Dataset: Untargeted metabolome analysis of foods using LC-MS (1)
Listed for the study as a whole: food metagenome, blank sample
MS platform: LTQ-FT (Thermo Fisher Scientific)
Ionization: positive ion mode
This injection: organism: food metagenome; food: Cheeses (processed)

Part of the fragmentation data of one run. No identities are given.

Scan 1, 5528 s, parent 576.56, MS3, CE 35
173.019: 15
175.179: 16
179.260: 26
189.330: 7
192.195: 15
199.135: 15
203.327: 11
213.322: 12
218.553: 11
221.151: 7
222.033: 18
223.931: 8
227.210: 10
235.299: 12
235.998: 9
238.991: 74
240.241: 59
245.425: 27
246.214: 27
256.133: 8
263.152: 80
264.367: 44
301.324: 10
302.975: 9
313.459: 23
319.424: 65
320.392: 100
336.344: 7
340.771: 7
361.457: 15
375.788: 10
484.727: 11
502.269: 87
502.897: 59
519.619: 7
558.689: 14

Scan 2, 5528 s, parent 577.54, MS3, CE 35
162.976: 14
175.013: 24
176.004: 19
189.052: 28
190.867: 16
193.245: 15
199.198: 24
203.239: 12
206.411: 15
207.101: 13
217.196: 12
219.053: 13
237.381: 30
239.085: 50
240.167: 55
245.390: 34
246.212: 19
251.457: 18
256.379: 13
263.246: 100
264.390: 96
265.195: 31
279.285: 13
298.563: 30
301.310: 30
314.325: 21
319.268: 55
320.358: 97
335.180: 12
336.468: 19
340.391: 11
361.372: 15
502.618: 83
503.622: 14
520.715: 45
521.863: 13

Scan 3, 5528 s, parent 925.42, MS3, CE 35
264.794: 100
485.393: 28
513.307: 27
557.590: 85
837.473: 73

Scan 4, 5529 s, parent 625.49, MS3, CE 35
324.268: 9
341.448: 100
369.226: 25
585.279: 9

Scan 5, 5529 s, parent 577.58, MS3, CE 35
165.074: 35
166.165: 11
205.012: 28
207.987: 12
219.410: 25
225.232: 29
228.075: 20
237.255: 100
239.237: 52
239.998: 21
241.065: 26
242.409: 8
245.547: 25
246.160: 46
251.399: 9
263.145: 9
264.394: 97
265.357: 61
266.230: 22
267.053: 16
285.523: 27
293.984: 22
298.315: 23
303.287: 10
313.253: 32
314.886: 14
320.129: 31
321.490: 42
337.498: 21
502.535: 15
520.714: 28

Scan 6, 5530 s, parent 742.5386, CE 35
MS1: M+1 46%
601.550: 100
602.646: 69

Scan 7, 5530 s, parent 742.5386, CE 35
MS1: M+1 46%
601.541: 6
602.678: 14
603.563: 100

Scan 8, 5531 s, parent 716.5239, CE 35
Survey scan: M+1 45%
575.810: 20
576.705: 80
577.565: 100

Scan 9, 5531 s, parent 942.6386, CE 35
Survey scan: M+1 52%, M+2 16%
279.036: 2
289.253: 2
291.178: 5
292.308: 2
305.175: 1
307.018: 2
309.073: 4
317.369: 1
334.673: 1
335.301: 3
353.249: 3
367.185: 2
379.237: 1
395.268: 1
396.847: 3
397.958: 2
425.290: 2
441.253: 6
466.919: 2
485.308: 4
491.254: 1
513.321: 2
514.187: 1
529.260: 2
573.346: 4
574.345: 1
616.993: 2
661.187: 1
732.183: 2
799.476: 1
837.340: 4
838.500: 2
881.246: 4
882.458: 4
925.332: 100
926.493: 68

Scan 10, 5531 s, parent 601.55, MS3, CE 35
175.146: 4
176.954: 8
183.025: 2
184.962: 6
189.061: 2
191.312: 10
195.164: 6
203.269: 6
205.329: 2
213.305: 4
215.527: 2
221.294: 4
223.319: 2
231.183: 2
245.525: 9
247.227: 22
249.326: 11
263.173: 39
265.327: 100
275.319: 3
278.860: 4
301.456: 7
305.271: 4
319.397: 22
321.676: 2
335.354: 4
339.289: 3
397.729: 4
401.434: 2
419.707: 2
481.780: 3
499.744: 10
503.708: 3
509.558: 16
527.591: 35
545.396: 12

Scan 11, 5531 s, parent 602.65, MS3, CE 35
185.213: 7
188.916: 10
190.304: 22
203.053: 7
216.195: 27
221.084: 10
235.252: 16
245.299: 9
246.142: 7
247.094: 11
248.243: 25
249.273: 9
263.318: 76
264.451: 27
265.311: 65
266.340: 98
301.383: 10
306.687: 8
313.501: 17
319.419: 35
320.314: 100
321.327: 26
322.490: 36
323.370: 11
335.351: 8
336.480: 9
338.073: 9
374.813: 10
429.435: 8
492.611: 25
510.542: 9
527.944: 15
528.654: 12
543.083: 10
545.650: 12
546.696: 17

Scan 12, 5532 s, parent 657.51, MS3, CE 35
184.121: 11
236.055: 8
474.550: 17
598.451: 100
